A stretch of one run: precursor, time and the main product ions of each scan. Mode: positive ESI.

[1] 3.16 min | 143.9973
peakList = {56.965: 13, 61.008: 1, 70.013: 16, 79.018: 100, 80.016: 1, 81.015: 4, 84.960: 1, 86.026: 1, 88.023: 43, 90.020: 2, 91.028: 2, 97.029: 2, 99.044: 3, 102.034: 4, 102.055: 1, 121.967: 2, 122.020: 3}

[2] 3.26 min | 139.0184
peakList = {56.965: 100, 58.066: 2, 72.937: 4, 74.097: 68, 93.070: 2, 94.040: 2, 94.065: 4, 97.040: 2, 97.065: 2, 97.992: 7, 98.060: 2, 98.071: 3, 98.984: 9, 99.055: 5, 110.060: 2, 111.056: 3, 112.039: 2, 112.076: 2, 113.023: 2, 113.108: 2, 113.964: 5, 114.089: 8, 116.002: 4, 116.966: 2, 116.972: 5, 121.040: 4, 122.060: 2, 131.975: 3}

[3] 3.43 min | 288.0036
peakList = {51.038: 3, 63.069: 3, 72.069: 3, 72.937: 4, 80.948: 14, 84.960: 4, 85.029: 23, 90.948: 4, 90.977: 100, 97.065: 3, 107.086: 4, 116.951: 4, 123.117: 5, 129.859: 3, 144.045: 8, 146.028: 22, 146.061: 5, 160.022: 99, 174.009: 5, 178.028: 3, 188.071: 4, 213.049: 73, 220.935: 35, 237.950: 3, 242.908: 4, 245.075: 6}

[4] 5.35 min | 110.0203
peakList = {67.055: 1, 68.050: 3, 69.045: 4, 69.070: 1, 70.029: 3, 70.066: 1, 72.938: 4, 77.999: 7, 82.065: 1, 83.061: 3, 86.007: 4, 87.004: 100, 90.948: 1, 96.009: 15, 99.014: 2, 110.020: 4}

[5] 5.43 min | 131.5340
peakList = {58.066: 2, 72.937: 2, 77.999: 6, 86.060: 4, 86.097: 21, 87.004: 100, 87.100: 1, 88.004: 36, 89.002: 16, 90.055: 3, 94.012: 1, 96.009: 11, 97.010: 21, 98.007: 9, 99.014: 4, 100.014: 2, 102.055: 1, 106.015: 1, 110.020: 14, 111.021: 13, 112.018: 6, 113.964: 39, 115.964: 9, 116.972: 2, 117.960: 4}

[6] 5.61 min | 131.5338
peakList = {58.066: 1, 72.937: 2, 77.999: 6, 78.999: 1, 86.060: 2, 86.097: 8, 87.004: 100, 88.004: 38, 89.002: 15, 90.055: 2, 90.948: 1, 94.012: 2, 96.009: 10, 97.010: 24, 98.007: 12, 99.014: 5, 100.014: 2, 106.015: 2, 110.020: 14, 111.021: 16, 112.018: 6, 113.964: 41, 114.964: 2, 114.968: 1, 115.964: 11, 116.972: 2, 117.960: 3}

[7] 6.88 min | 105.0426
peakList = {58.066: 23, 60.081: 36, 64.016: 100, 66.034: 7, 105.045: 3}

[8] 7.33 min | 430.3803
peakList = {57.070: 2, 71.086: 2, 81.070: 1, 83.086: 1, 86.097: 1, 95.085: 1, 109.101: 1, 136.089: 5, 137.097: 2, 149.097: 1, 163.112: 1, 164.084: 43, 164.116: 1, 165.091: 100, 166.094: 12, 177.092: 2, 184.074: 7, 191.107: 3, 205.123: 11, 206.126: 1, 219.138: 2, 253.196: 1, 254.727: 1, 354.250: 1, 430.381: 59}

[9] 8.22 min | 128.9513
peakList = {77.999: 9, 84.045: 1, 84.081: 1, 86.007: 7, 87.004: 100, 94.012: 2, 96.009: 6, 110.020: 2, 111.969: 3, 113.964: 34}

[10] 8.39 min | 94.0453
peakList = {53.039: 4, 55.055: 5, 56.965: 2, 60.022: 1, 62.024: 2, 65.039: 1, 67.055: 23, 68.050: 4, 69.045: 1, 71.030: 100, 72.028: 13, 72.938: 1, 76.040: 1, 78.034: 1, 80.035: 22, 81.034: 4, 91.054: 1}

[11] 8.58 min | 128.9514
peakList = {77.999: 8, 84.045: 2, 84.081: 2, 86.007: 8, 87.004: 100, 88.076: 2, 94.012: 2, 96.009: 9, 101.108: 1, 110.020: 2, 111.969: 3, 113.964: 35}

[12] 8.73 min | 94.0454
peakList = {53.039: 3, 55.055: 3, 62.024: 1, 67.055: 13, 68.050: 2, 71.029: 100, 72.028: 12, 77.009: 1, 80.035: 21, 81.034: 3}

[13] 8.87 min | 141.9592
peakList = {56.965: 9, 70.013: 15, 72.938: 2, 79.018: 100, 84.960: 10, 86.026: 1, 88.023: 49, 90.948: 1, 97.029: 2, 102.034: 1, 102.971: 2, 113.964: 3, 118.968: 1, 120.024: 3, 131.975: 1}

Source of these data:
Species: Mus musculus
MS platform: Q Exactive
Preparation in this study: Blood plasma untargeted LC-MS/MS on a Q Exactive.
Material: blood plasma
Time: 10 weeks
Title: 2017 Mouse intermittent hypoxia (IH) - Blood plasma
